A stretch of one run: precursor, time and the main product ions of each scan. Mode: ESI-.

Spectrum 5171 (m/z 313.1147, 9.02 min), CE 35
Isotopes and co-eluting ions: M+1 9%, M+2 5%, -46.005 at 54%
56.0019 / 3 | 65.9295 / 3 |
78.9587 / 12 | 108.0462 / 3 |
115.0049 / 3 | 180.9989 / 4 |
183.0120 / 5 | 185.0075 / 7 |
207.0512 / 100 | 249.0974 / 4 |
267.1085 / 8

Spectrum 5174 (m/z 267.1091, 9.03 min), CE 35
52.0569 / 7 | 79.9570 / 100 |
82.0082 / 8 | 96.9599 / 14 |
98.9557 / 14 | 100.9333 / 64 |
101.9335 / 8 | 109.9245 / 6 |
114.8901 / 8 | 130.9439 / 17 |
136.9527 / 7 | 207.0512 / 26

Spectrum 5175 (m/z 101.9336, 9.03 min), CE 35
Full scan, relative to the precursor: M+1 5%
64.9034 / 45 | 97.9266 / 63 |
101.9335 / 100

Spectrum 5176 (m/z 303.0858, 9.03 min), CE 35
79.9570 / 65 | 95.0411 / 49 |
96.9598 / 100 | 101.9409 / 46 |
108.9890 / 43 | 217.7553 / 48 |
220.9769 / 38 | 252.2785 / 51 |
268.2524 / 40

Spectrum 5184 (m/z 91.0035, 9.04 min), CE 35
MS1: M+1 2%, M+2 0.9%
53.3658 / 81 | 63.5518 / 80 |
64.0600 / 100

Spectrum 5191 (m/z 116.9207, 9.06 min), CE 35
73.0292 / 3 | 99.9255 / 100 |
100.9257 / 4

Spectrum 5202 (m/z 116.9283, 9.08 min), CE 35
73.0292 / 4 | 99.9255 / 100 |
100.9255 / 3 | 116.9282 / 75

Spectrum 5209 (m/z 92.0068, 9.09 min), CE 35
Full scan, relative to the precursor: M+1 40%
58.0460 / 79 | 62.0569 / 75 |
64.6110 / 100 | 68.3627 / 81 |
82.8493 / 77

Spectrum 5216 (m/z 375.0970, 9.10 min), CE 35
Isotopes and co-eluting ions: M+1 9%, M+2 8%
102.9565 / 5 | 149.9854 / 3 |
149.9936 / 3 | 267.0180 / 11 |
293.0697 / 3 | 311.0805 / 100

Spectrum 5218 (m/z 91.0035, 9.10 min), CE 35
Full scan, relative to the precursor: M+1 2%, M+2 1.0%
56.3215 / 100 | 63.6495 / 88 |
85.0685 / 89

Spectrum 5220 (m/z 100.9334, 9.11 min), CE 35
57.0343 / 17 | 59.9116 / 14 |
82.0985 / 14 | 83.9306 / 27 |
100.9334 / 100

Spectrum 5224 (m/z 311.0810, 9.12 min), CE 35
79.9570 / 3 | 118.9658 / 6 |
146.9608 / 34 | 170.0041 / 3 |
174.9557 / 48 | 183.0118 / 100 |
184.0196 / 16 | 197.0271 / 6 |
198.0355 / 2 | 311.0804 / 8

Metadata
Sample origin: Homo sapiens
Acquired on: Thermo Fusion Tribrid Orbitrap
Sample: clinical group: ulcerative colitis; treatment: after FMT-AID; material: colon biopsy; factor: Post-FMT; chromatography: Reversed phase; ACQUITY UPLC CSH C18 (100 x 1 mm, 1.7 um); sample source: Biopsy
Dataset: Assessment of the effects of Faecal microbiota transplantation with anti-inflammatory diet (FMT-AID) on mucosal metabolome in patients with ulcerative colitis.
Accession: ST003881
